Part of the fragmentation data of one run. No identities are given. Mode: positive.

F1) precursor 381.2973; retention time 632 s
picco 381.2937: 999, picco 357.1895: 875, picco 359.1939: 326, picco 174.9915: 308
picco 339.1883: 261, picco 358.1930: 244, picco 179.1039: 206, picco 338.3484: 201
picco 193.0879: 174, picco 379.3032: 171, picco 190.9995: 159, picco 379.2755: 147
picco 169.0348: 137, picco 203.0189: 137, picco 185.0085: 132, picco 197.0447: 132
picco 217.0360: 129, picco 337.1568: 117, picco 143.0036: 112, picco 163.0738: 112
picco 189.0117: 109, picco 157.0150: 102

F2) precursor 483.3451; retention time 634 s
picco 483.3440: 999, picco 481.3665: 116, picco 363.3896: 38, picco 126.0223: 37
picco 137.0079: 36, picco 102.0760: 34, picco 100.0515: 32, picco 480.4298: 31
picco 197.1126: 30, picco 392.2793: 30, picco 428.1920: 30, picco 183.0398: 29
picco 308.0361: 29, picco 87.0420: 28, picco 144.8708: 28, picco 478.3419: 28
picco 157.0882: 27, picco 185.1360: 26, picco 110.0940: 25, picco 110.1060: 25
picco 173.9749: 25, picco 481.4321: 25

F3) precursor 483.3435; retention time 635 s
picco 483.3442: 999, picco 481.3557: 168, picco 481.2285: 119, picco 87.0434: 56
picco 195.1218: 52, picco 220.1750: 52, picco 274.7018: 52, picco 408.9879: 52
picco 222.1548: 50, picco 341.3097: 50, picco 106.0621: 49, picco 212.1323: 49
picco 142.9742: 47, picco 260.1259: 47, picco 313.2724: 47, picco 480.8529: 47
picco 109.0997: 45, picco 213.0079: 45, picco 219.0182: 45, picco 190.1228: 41
picco 209.0645: 41, picco 231.0068: 41

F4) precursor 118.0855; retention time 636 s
picco 118.0850: 999, picco 116.0213: 115

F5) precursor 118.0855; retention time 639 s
picco 118.0856: 999, picco 103.9475: 91

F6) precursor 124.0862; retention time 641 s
picco 124.0858: 999, picco 112.0116: 126

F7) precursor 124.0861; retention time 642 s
picco 124.0853: 999, picco 116.9773: 139

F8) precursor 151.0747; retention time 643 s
picco 151.0768: 999, picco 123.0778: 141, picco 121.0655: 86, picco 140.9464: 58
picco 95.0886: 55

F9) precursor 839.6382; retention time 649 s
picco 431.3124: 999, picco 432.3171: 230, picco 839.6360: 110, picco 410.3336: 37
picco 433.3192: 25

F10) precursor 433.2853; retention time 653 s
picco 151.0751: 999, picco 433.2867: 964, picco 389.3057: 345, picco 123.0428: 270
picco 216.1377: 200, picco 375.2062: 177, picco 188.1030: 167, picco 191.1059: 148
picco 418.2647: 123, picco 431.3492: 121, picco 231.1483: 116, picco 187.0932: 106
picco 390.3106: 88, picco 203.1165: 82, picco 205.1217: 77, picco 214.1231: 77
picco 175.0741: 65, picco 417.2501: 65, picco 304.1495: 62, picco 124.0480: 57
picco 177.0888: 55, picco 149.0946: 50

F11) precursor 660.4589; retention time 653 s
picco 216.0614: 999, picco 524.5137: 139, picco 660.4686: 102, picco 198.0491: 78
picco 137.0573: 64, picco 217.0761: 40, picco 196.0496: 39, picco 168.1409: 36
picco 315.2518: 35, picco 498.4814: 35, picco 506.4945: 33, picco 632.5354: 32
picco 643.4860: 32, picco 355.2599: 31, picco 173.0173: 29, picco 294.2742: 29
picco 337.2130: 28, picco 168.0945: 27, picco 201.0494: 27, picco 623.4727: 26
picco 253.2546: 26, picco 360.2382: 26

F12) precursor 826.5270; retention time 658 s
picco 480.2766: 999, picco 462.2723: 478, picco 126.0201: 429, picco 337.2492: 348
picco 498.2919: 288, picco 481.2781: 219, picco 329.2487: 201, picco 199.1478: 185
picco 319.2338: 180, picco 355.2626: 180, picco 463.2738: 161, picco 450.2679: 159
picco 239.1824: 150, picco 243.1754: 136, picco 823.5664: 134, picco 464.2686: 125
picco 808.5112: 125, picco 307.2392: 118, picco 133.0965: 113, picco 463.2319: 111
picco 813.3824: 104, picco 462.2244: 102

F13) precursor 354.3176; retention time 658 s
picco 354.3192: 999, picco 331.3033: 705, picco 313.2917: 552, picco 332.3049: 494
picco 178.9556: 411, picco 288.1622: 411, picco 352.3538: 388, picco 85.0999: 353
picco 97.0989: 353, picco 181.1222: 353, picco 310.3122: 353, picco 331.2321: 353
picco 149.0920: 329, picco 333.3174: 329, picco 352.3006: 329, picco 123.1176: 317
picco 177.1549: 317, picco 277.0870: 317, picco 113.0620: 294, picco 258.2324: 294
picco 335.3351: 270, picco 302.6923: 247

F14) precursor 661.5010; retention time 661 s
picco 661.4985: 999, picco 524.4965: 403, picco 522.4810: 337, picco 523.4870: 140
picco 525.5116: 140, picco 337.2360: 104, picco 216.0624: 99, picco 363.2500: 94
picco 166.1318: 79, picco 293.2256: 74, picco 646.4894: 72, picco 328.2909: 69
picco 356.2555: 69, picco 256.0684: 66, picco 507.5076: 66, picco 89.0439: 62
picco 312.2830: 57, picco 597.3552: 56, picco 630.4614: 56, picco 300.2566: 54
picco 496.2621: 54, picco 551.3376: 54

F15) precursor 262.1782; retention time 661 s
picco 208.1398: 999, picco 197.1377: 885, picco 128.0487: 827, picco 98.9833: 799
picco 175.0019: 713, picco 165.0864: 571, picco 123.0443: 371, picco 177.0743: 314

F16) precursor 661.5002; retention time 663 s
picco 524.5023: 999, picco 661.5014: 924, picco 522.4923: 878, picco 523.4899: 423
picco 294.2756: 177, picco 659.4786: 171, picco 312.2917: 145, picco 658.4425: 142
picco 153.1214: 136, picco 641.5825: 133, picco 90.0909: 125, picco 273.7041: 125
picco 630.4294: 119, picco 646.4902: 119, picco 631.4664: 116, picco 400.9492: 113
picco 326.3123: 110, picco 521.5023: 110, picco 281.2584: 107, picco 155.0115: 104
picco 389.9113: 104, picco 505.4706: 104

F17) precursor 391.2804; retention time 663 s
picco 391.2852: 999, picco 227.0077: 100, picco 216.8944: 92, picco 75.0609: 78
picco 288.1300: 78, picco 282.1799: 75, picco 339.6838: 75, picco 207.0516: 64
picco 356.0783: 64, picco 97.0951: 61, picco 279.0860: 61, picco 371.3119: 61
picco 389.3148: 61, picco 389.3837: 61, picco 331.2499: 58, picco 121.1018: 47
picco 142.9787: 45, picco 370.7433: 45, picco 191.1633: 33

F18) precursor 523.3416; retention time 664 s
picco 197.0815: 999, picco 523.3409: 297, picco 521.3973: 263, picco 237.1085: 181
picco 505.3270: 169, picco 80.9481: 142, picco 223.0902: 121, picco 472.2268: 118
picco 445.3757: 106, picco 236.9998: 94, picco 151.0724: 89, picco 175.0422: 87
picco 183.0798: 84, picco 207.0954: 84, picco 281.1447: 84, picco 374.2368: 84
picco 101.0685: 82, picco 172.1232: 80, picco 190.0644: 80, picco 198.0622: 80
picco 162.0645: 77, picco 389.2588: 77

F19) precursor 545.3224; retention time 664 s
picco 545.3218: 999, picco 165.0888: 105, picco 137.0579: 76, picco 417.3736: 69
picco 418.3742: 22, picco 543.4152: 21, picco 85.0998: 20, picco 117.0750: 20
picco 542.4039: 19, picco 82.0724: 18, picco 543.3690: 18, picco 393.1973: 17
picco 101.0726: 17, picco 154.0522: 16, picco 542.3400: 16, picco 212.1257: 15
picco 150.1354: 15, picco 152.0765: 15, picco 229.1484: 15, picco 329.1623: 15
picco 345.2412: 15, picco 247.0752: 14

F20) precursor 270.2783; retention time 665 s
picco 268.2678: 999, picco 97.1025: 902, picco 99.0526: 773, picco 95.0643: 612
picco 254.2492: 516, picco 85.0981: 435, picco 111.1168: 387, picco 255.2131: 354
picco 105.0676: 338, picco 163.1096: 338, picco 159.9717: 306, picco 252.1572: 274
picco 225.1086: 177

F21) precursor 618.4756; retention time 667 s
picco 397.3815: 999, picco 204.0858: 299, picco 186.0768: 224, picco 398.3872: 198
picco 175.1480: 178, picco 618.4812: 147, picco 162.1349: 133, picco 126.0514: 128
picco 123.1180: 112, picco 168.0646: 110, picco 222.0922: 109, picco 241.1960: 93
picco 163.1305: 91, picco 135.1174: 88, picco 147.1142: 85, picco 315.3038: 83
picco 355.3216: 83, picco 604.4816: 81, picco 615.4662: 72, picco 137.1306: 66
picco 515.2549: 64, picco 280.1361: 62

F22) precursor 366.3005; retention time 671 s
picco 157.1267: 999, picco 153.0566: 929, picco 90.0556: 859, picco 183.2070: 767
picco 107.0894: 743, picco 147.0646: 743, picco 187.1469: 720, picco 199.1736: 627
picco 253.9672: 627, picco 277.8438: 627, picco 334.1892: 627, picco 79.0530: 581
picco 185.0910: 581, picco 237.0711: 581, picco 318.3168: 581, picco 185.1519: 558
picco 191.0610: 534, picco 218.0050: 534, picco 189.9948: 511, picco 195.1768: 511
picco 309.8474: 488, picco 211.0914: 465

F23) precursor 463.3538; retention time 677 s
picco 463.3556: 999, picco 95.0839: 114, picco 109.1013: 98, picco 359.2094: 88
picco 369.3079: 81, picco 302.2328: 79, picco 206.0823: 75, picco 165.0910: 67
picco 402.2338: 67, picco 163.0940: 65, picco 375.1238: 65, picco 161.0306: 61
picco 407.1857: 59, picco 400.2282: 57, picco 147.0114: 55, picco 216.1449: 53
picco 289.1773: 53, picco 183.1361: 51, picco 302.1241: 51, picco 367.8022: 51
picco 461.3238: 51, picco 461.3672: 51

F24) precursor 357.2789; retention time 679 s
picco 357.2832: 999, picco 187.1466: 219, picco 147.0777: 212, picco 119.0702: 183
picco 135.0793: 183, picco 119.0844: 170, picco 149.0990: 163, picco 145.1034: 157
picco 201.1623: 153, picco 229.1567: 150, picco 81.0688: 144, picco 143.0814: 140
picco 283.2440: 140, picco 131.0833: 137, picco 130.0666: 124, picco 337.3095: 124
picco 117.0713: 121, picco 173.1369: 118, picco 121.1013: 111, picco 221.1656: 111
picco 311.2421: 111, picco 83.0880: 101

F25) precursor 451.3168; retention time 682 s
picco 183.0420: 999, picco 155.0087: 455, picco 451.3152: 249, picco 98.9847: 223
picco 449.2831: 221, picco 449.3943: 108, picco 325.3096: 85, picco 97.0914: 81
picco 335.1167: 79, picco 431.1793: 72, picco 113.9645: 70, picco 197.9774: 62
picco 249.2516: 62, picco 125.0549: 57, picco 184.0290: 57, picco 163.1505: 55
picco 165.0895: 55, picco 368.2083: 55, picco 343.9735: 53, picco 394.1992: 53
picco 137.1331: 51, picco 169.0995: 51

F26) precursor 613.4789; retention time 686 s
picco 613.4804: 999, picco 610.3600: 189, picco 594.3879: 170, picco 611.3795: 140
picco 81.0694: 134, picco 335.2625: 129, picco 611.3369: 120, picco 261.2237: 118
picco 373.0933: 103, picco 333.2180: 91, picco 337.2710: 87, picco 395.3269: 87
picco 355.0657: 84, picco 610.2657: 84, picco 119.0882: 82, picco 277.2141: 79
picco 371.1005: 79, picco 93.0685: 77, picco 121.1008: 70, picco 299.0596: 69
picco 359.0268: 69, picco 503.4132: 69

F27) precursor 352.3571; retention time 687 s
picco 352.3582: 999, picco 117.0730: 200, picco 281.1375: 170, picco 350.3050: 166
picco 279.1578: 162, picco 111.0836: 140, picco 83.0842: 136, picco 93.0363: 132
picco 223.2463: 128, picco 237.1161: 128, picco 88.1017: 119, picco 123.1175: 119
picco 331.2946: 119, picco 132.9876: 115, picco 186.1459: 111, picco 248.2420: 106
picco 251.2704: 106, picco 349.3162: 102, picco 115.0616: 98, picco 191.1822: 98
picco 265.2468: 94, picco 307.0041: 89

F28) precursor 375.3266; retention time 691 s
picco 123.0428: 999, picco 375.3240: 847, picco 137.0618: 128, picco 124.0463: 78
picco 355.2665: 73, picco 122.0979: 59, picco 360.2759: 53, picco 187.1473: 49
picco 162.0992: 46, picco 355.2048: 46, picco 100.0761: 43, picco 215.1721: 40
picco 221.1504: 38, picco 267.1657: 36, picco 313.1692: 33, picco 372.8449: 29
picco 373.2200: 29, picco 281.0837: 26, picco 291.2332: 26

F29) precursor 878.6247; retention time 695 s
picco 554.5154: 999, picco 536.5051: 722, picco 555.5154: 388, picco 282.2784: 200
picco 537.5078: 183, picco 556.5269: 129, picco 538.5181: 95, picco 878.6312: 82
picco 427.3585: 77, picco 874.5819: 69, picco 279.2225: 61, picco 488.4907: 61
picco 286.0677: 56, picco 339.2885: 56, picco 518.4969: 54, picco 519.5369: 52
picco 291.2223: 51, picco 490.3119: 51, picco 539.5314: 51, picco 717.5781: 51
picco 168.0564: 48, picco 451.3465: 48

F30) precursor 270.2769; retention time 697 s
picco 270.2798: 999, picco 268.2661: 160, picco 243.2320: 124, picco 84.0912: 113
picco 207.2038: 105, picco 169.0187: 91, picco 85.0997: 87, picco 155.1103: 80
picco 126.0934: 69, picco 97.0972: 65, picco 257.1477: 54

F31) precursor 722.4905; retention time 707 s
picco 685.4359: 999, picco 663.4536: 498, picco 495.2656: 342, picco 607.3898: 334
picco 686.4395: 271, picco 551.3270: 238, picco 664.4576: 213, picco 439.2030: 151
picco 327.0780: 116, picco 383.1389: 104, picco 608.3915: 103, picco 184.0705: 79
picco 496.2698: 77, picco 552.3287: 69, picco 665.4576: 62, picco 720.5506: 31
picco 687.4442: 28, picco 328.0827: 26, picco 440.2072: 26, picco 577.5352: 25
picco 553.3353: 25, picco 609.4021: 24

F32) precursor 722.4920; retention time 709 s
picco 685.4351: 999, picco 663.4537: 709, picco 495.2656: 292, picco 607.3911: 272
picco 686.4431: 250, picco 551.3282: 242, picco 664.4590: 229, picco 439.2024: 201
picco 184.0723: 120, picco 608.3962: 111, picco 496.2691: 108, picco 552.3324: 103
picco 383.1444: 90, picco 665.4627: 55, picco 327.0761: 51, picco 251.0452: 42
picco 440.2054: 42, picco 609.3982: 29, picco 497.2719: 25, picco 663.3636: 20

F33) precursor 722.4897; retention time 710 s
picco 685.4379: 999, picco 663.4559: 644, picco 495.2672: 394, picco 607.3918: 369
picco 551.3289: 298, picco 664.4570: 293, picco 686.4392: 285, picco 439.2047: 258
picco 184.0716: 151, picco 383.1401: 136, picco 552.3327: 111, picco 327.0774: 107
picco 496.2644: 96, picco 608.3914: 95, picco 578.5239: 44, picco 251.0489: 43
picco 384.1455: 41, picco 440.2039: 34, picco 665.4661: 33, picco 553.3383: 29
picco 720.5981: 25, picco 687.4454: 23

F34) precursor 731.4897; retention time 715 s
picco 687.4406: 999, picco 686.4374: 641, picco 688.4460: 282, picco 572.5268: 222
picco 731.4877: 170, picco 184.0753: 137, picco 554.5168: 115, picco 728.4824: 70
picco 282.2793: 69, picco 366.2130: 66, picco 300.2892: 52, picco 573.5297: 51
picco 663.4576: 47, picco 607.3939: 45, picco 233.1891: 42, picco 551.3162: 39
picco 685.4473: 38, picco 87.0434: 32, picco 728.2201: 32, picco 729.4889: 32
picco 686.3313: 30, picco 175.1311: 29

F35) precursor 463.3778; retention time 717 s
picco 463.3797: 999, picco 139.0751: 251, picco 461.3703: 244, picco 121.0991: 157
picco 127.0739: 128, picco 83.0837: 111, picco 262.1233: 111, picco 123.0793: 98
picco 177.0938: 94, picco 445.3611: 94, picco 173.0914: 87, picco 149.0633: 81
picco 179.1097: 79, picco 167.0696: 74, picco 460.3250: 74, picco 95.0832: 72
picco 299.2654: 72, picco 443.3424: 72, picco 99.1136: 70, picco 133.1046: 70
picco 427.3348: 70, picco 438.1450: 70

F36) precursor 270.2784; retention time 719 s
picco 270.2765: 999, picco 264.9784: 162, picco 109.1036: 109, picco 116.9720: 97
picco 226.2539: 87, picco 175.1477: 84, picco 183.0739: 81, picco 228.2307: 81
picco 245.0700: 81, picco 126.1243: 75, picco 268.2675: 69, picco 81.0688: 62
picco 129.9712: 62, picco 123.0413: 59, picco 211.0943: 56, picco 190.9092: 53
picco 214.9914: 37

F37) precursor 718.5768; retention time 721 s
picco 663.4520: 999, picco 495.2623: 878, picco 607.3863: 591, picco 551.3301: 588
picco 439.2033: 581, picco 556.5343: 428, picco 184.0712: 302, picco 327.0755: 278
picco 383.1414: 266, picco 557.5341: 222, picco 664.4587: 217, picco 538.5243: 207
picco 577.5189: 203, picco 552.3348: 193, picco 496.2675: 149, picco 608.3999: 117
picco 578.5173: 95, picco 251.0431: 78, picco 384.1453: 73, picco 440.1996: 67
picco 284.2967: 63, picco 329.2450: 59

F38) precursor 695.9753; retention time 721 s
picco 552.5343: 999, picco 695.9763: 575, picco 87.0447: 552, picco 693.5588: 396
picco 553.5359: 362, picco 693.9898: 254, picco 551.5193: 249, picco 693.4962: 236
picco 559.4706: 185, picco 282.2759: 177, picco 121.1017: 170, picco 692.4747: 136
picco 203.1236: 134, picco 560.4824: 134, picco 664.4937: 134, picco 308.2964: 131
picco 550.5339: 128, picco 676.4390: 123, picco 228.2831: 121, picco 305.2473: 116
picco 445.2073: 113, picco 157.0972: 110

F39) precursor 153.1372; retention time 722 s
picco 153.1373: 999, picco 128.9266: 91, picco 142.9806: 86, picco 87.0558: 44
picco 138.1172: 42

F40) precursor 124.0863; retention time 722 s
picco 124.0864: 999, picco 116.9709: 35

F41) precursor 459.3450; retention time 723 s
picco 459.3427: 999, picco 457.3250: 180, picco 457.4265: 64, picco 419.3531: 61
picco 456.4065: 53, picco 283.2581: 52, picco 142.1231: 51, picco 457.1959: 47
picco 457.2544: 46, picco 143.0894: 40, picco 195.0639: 38, picco 155.0189: 37
picco 225.1096: 35, picco 323.0018: 35, picco 411.2788: 34, picco 146.0839: 32
picco 195.0308: 32, picco 83.0813: 31, picco 267.1190: 31, picco 404.2487: 31
picco 189.1665: 30, picco 457.3976: 28

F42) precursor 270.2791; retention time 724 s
picco 270.2763: 999, picco 81.0754: 122, picco 85.1005: 108, picco 175.1083: 80
picco 124.0842: 77, picco 229.0459: 77, picco 115.0738: 73, picco 137.0685: 66
picco 223.1534: 63, picco 216.9825: 45, picco 190.8960: 38

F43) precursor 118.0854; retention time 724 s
picco 118.0862: 999, picco 118.1283: 159, picco 116.9774: 119, picco 117.2293: 65
picco 117.7576: 43

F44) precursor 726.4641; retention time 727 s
picco 685.4362: 999, picco 686.4403: 353, picco 664.4579: 149, picco 495.2665: 115
picco 687.4433: 108, picco 663.4575: 76, picco 496.2716: 75, picco 439.2068: 74
picco 608.3980: 69, picco 607.3903: 63, picco 552.3281: 60, picco 440.2018: 54
picco 551.3307: 54, picco 665.4598: 41, picco 383.1341: 39, picco 553.3318: 22
picco 327.0752: 21

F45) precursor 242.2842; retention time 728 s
picco 242.2818: 999, picco 85.1064: 155, picco 162.1016: 92

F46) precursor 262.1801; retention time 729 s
picco 262.1822: 999, picco 165.0715: 133, picco 159.1137: 112, picco 217.0232: 108
picco 217.1554: 108, picco 80.9474: 91, picco 231.0210: 87, picco 152.0825: 79
picco 206.1186: 70

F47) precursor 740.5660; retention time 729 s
picco 740.5652: 999, picco 738.5452: 195, picco 580.5125: 94, picco 477.2788: 86
picco 738.4845: 84, picco 214.1286: 82, picco 214.0907: 70, picco 365.1526: 70
picco 736.6004: 68, picco 279.1832: 66, picco 215.1736: 65, picco 277.2146: 63
picco 664.4731: 63, picco 719.4595: 63, picco 184.0703: 61, picco 369.3464: 61
picco 119.0864: 59, picco 395.2180: 57, picco 737.5377: 57, picco 183.1090: 55
picco 303.1483: 55, picco 320.2327: 55

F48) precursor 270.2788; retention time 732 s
picco 270.2766: 999, picco 197.0319: 88, picco 189.9968: 72, picco 113.0598: 65
picco 146.0705: 63, picco 95.0854: 56, picco 181.0822: 56, picco 131.9998: 51
picco 187.0910: 51, picco 190.0827: 51, picco 142.1564: 44, picco 206.9865: 44
picco 105.0691: 42, picco 235.1661: 42, picco 229.0928: 33

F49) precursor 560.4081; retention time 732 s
picco 560.4115: 999, picco 308.1260: 137, picco 295.1206: 113, picco 378.2092: 94
picco 502.3236: 91, picco 294.1088: 89, picco 448.2799: 89, picco 503.3336: 84
picco 392.2198: 77, picco 544.3724: 77, picco 309.1332: 75, picco 322.1399: 75
picco 293.1145: 71, picco 548.4156: 67, picco 558.5143: 66, picco 557.2933: 61
picco 325.0353: 54, picco 530.3712: 52, picco 393.2218: 51, picco 393.2932: 51
picco 177.0487: 47, picco 350.1737: 46

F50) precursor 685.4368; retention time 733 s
picco 685.4379: 999, picco 264.2669: 114, picco 547.4764: 87, picco 250.2535: 85
picco 506.4901: 52, picco 184.0713: 50, picco 265.2669: 39, picco 524.5026: 36
picco 496.2668: 35, picco 681.6381: 33, picco 133.0990: 31, picco 137.0581: 29
picco 682.4951: 29, picco 683.5087: 28, picco 683.2762: 27, picco 668.5369: 27
picco 253.1987: 25, picco 488.4835: 25, picco 666.4637: 25, picco 665.4522: 24
picco 682.6774: 23, picco 282.2827: 22

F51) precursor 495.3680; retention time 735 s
picco 495.3665: 999, picco 125.0582: 637, picco 169.0462: 326, picco 234.1492: 313
picco 493.3181: 282, picco 216.1359: 221, picco 225.1158: 211, picco 373.3451: 203
picco 188.1056: 193, picco 153.0511: 162, picco 453.3328: 154, picco 475.3797: 134
picco 419.3410: 128, picco 493.3621: 123, picco 123.0417: 121, picco 155.0067: 118
picco 219.1223: 116, picco 189.1324: 110, picco 429.3467: 105, picco 263.2011: 100
picco 139.0841: 95, picco 95.0845: 92

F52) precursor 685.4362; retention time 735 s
picco 685.4357: 999, picco 547.4663: 282, picco 683.4999: 69, picco 664.4972: 61
picco 682.5258: 57, picco 262.2505: 55, picco 604.4887: 48, picco 668.5581: 46
picco 548.4750: 45, picco 202.1210: 43, picco 137.0579: 41, picco 666.5283: 41
picco 161.1272: 40, picco 215.1602: 39, picco 95.0850: 38, picco 682.6627: 35
picco 87.0424: 34, picco 547.4045: 33, picco 628.4818: 32, picco 110.1072: 31
picco 496.2722: 31, picco 667.5221: 31

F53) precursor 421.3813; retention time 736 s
picco 421.3822: 999, picco 109.1022: 202, picco 245.2291: 180, picco 95.0838: 169
picco 419.3644: 140, picco 147.1186: 138, picco 177.1616: 136, picco 149.1322: 125
picco 148.1172: 110, picco 365.3160: 103, picco 153.0552: 101, picco 158.1055: 94
picco 79.0550: 90, picco 203.1744: 90, picco 124.1173: 88, picco 125.1293: 83
picco 204.1854: 79, picco 241.1732: 77, picco 407.3158: 77, picco 419.3335: 77
picco 131.0900: 75, picco 303.1862: 75

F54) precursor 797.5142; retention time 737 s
picco 797.5198: 999, picco 519.2928: 211, picco 184.0705: 76, picco 520.2963: 66
picco 336.2536: 61, picco 243.0881: 45, picco 337.2704: 42, picco 614.4766: 36
picco 794.6701: 32, picco 215.1618: 29, picco 678.5095: 29, picco 793.4968: 29
picco 795.7432: 28, picco 538.5182: 27, picco 343.2707: 26, picco 795.5280: 25
picco 478.3435: 24, picco 497.3052: 24, picco 421.2939: 23, picco 795.5633: 23
picco 287.1866: 23, picco 162.0806: 22

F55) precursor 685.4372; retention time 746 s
picco 685.4356: 999, picco 683.4747: 142, picco 547.4694: 134, picco 175.1327: 122
picco 548.4729: 110, picco 683.5174: 91, picco 215.1532: 88, picco 147.1165: 86
picco 665.4393: 83, picco 526.5175: 80, picco 338.7344: 73, picco 682.6113: 73
picco 432.3203: 63, picco 441.2074: 63, picco 184.0781: 61, picco 215.1073: 61
picco 384.1423: 61, picco 418.2866: 59, picco 526.2836: 59, picco 114.0967: 58
picco 145.0858: 56, picco 251.2552: 54

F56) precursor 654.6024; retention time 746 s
picco 654.6070: 999, picco 510.4614: 476, picco 280.2659: 362, picco 636.5908: 319
picco 262.2511: 263, picco 637.5939: 261, picco 298.2745: 225, picco 651.4702: 140
picco 619.5789: 112, picco 618.5902: 110, picco 357.2758: 109, picco 511.4601: 100
picco 652.4778: 75, picco 356.3481: 74, picco 509.4634: 71, picco 355.2616: 66
picco 512.4662: 60, picco 119.0869: 59, picco 263.2631: 57, picco 638.5922: 46
picco 250.2529: 44, picco 636.4758: 44

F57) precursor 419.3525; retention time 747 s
picco 153.0535: 999, picco 419.3518: 785, picco 141.0520: 60, picco 125.0595: 58
picco 154.0593: 49, picco 167.0717: 25, picco 209.1200: 24, picco 93.9951: 23

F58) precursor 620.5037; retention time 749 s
picco 620.5035: 999, picco 604.4726: 365, picco 202.1227: 134, picco 605.4720: 124
picco 618.4734: 103, picco 617.4003: 80, picco 577.4436: 62, picco 101.0703: 59
picco 617.5040: 57, picco 576.4554: 42, picco 188.1059: 40, picco 574.4218: 40
picco 217.1443: 36, picco 606.4768: 34, picco 147.1179: 32, picco 560.4468: 31
picco 149.1329: 31, picco 506.4179: 28, picco 216.1368: 27, picco 540.0114: 27
picco 601.4411: 26, picco 308.1257: 26

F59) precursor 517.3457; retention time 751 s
picco 363.1714: 999, picco 475.2960: 870, picco 515.3578: 725, picco 307.1078: 663
picco 251.0459: 610, picco 364.1894: 185, picco 515.3177: 162, picco 515.4377: 158
picco 420.2413: 142, picco 204.0862: 135, picco 308.1093: 129, picco 393.3356: 122
picco 259.3102: 109, picco 151.0772: 105, picco 259.1530: 105, picco 498.4600: 105
picco 216.0496: 102, picco 259.2390: 102, picco 306.6949: 102, picco 365.0926: 102
picco 470.4073: 99, picco 476.3113: 99

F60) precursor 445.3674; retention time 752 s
picco 445.3626: 999, picco 399.3577: 426, picco 417.3708: 421, picco 137.0591: 328
picco 385.3510: 310, picco 135.0815: 282, picco 189.1252: 268, picco 119.0838: 264
picco 443.3766: 240, picco 136.1218: 236, picco 97.1011: 213, picco 165.0908: 208
picco 221.1417: 204, picco 427.3085: 204, picco 395.2660: 166, picco 179.0693: 162
picco 333.2856: 157, picco 155.1742: 153, picco 179.1771: 153, picco 245.1597: 153
picco 321.2828: 153, picco 109.0981: 148

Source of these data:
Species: Mus musculus
Mass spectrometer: maXis
Sample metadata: health: autism spectrum disorder model
Project: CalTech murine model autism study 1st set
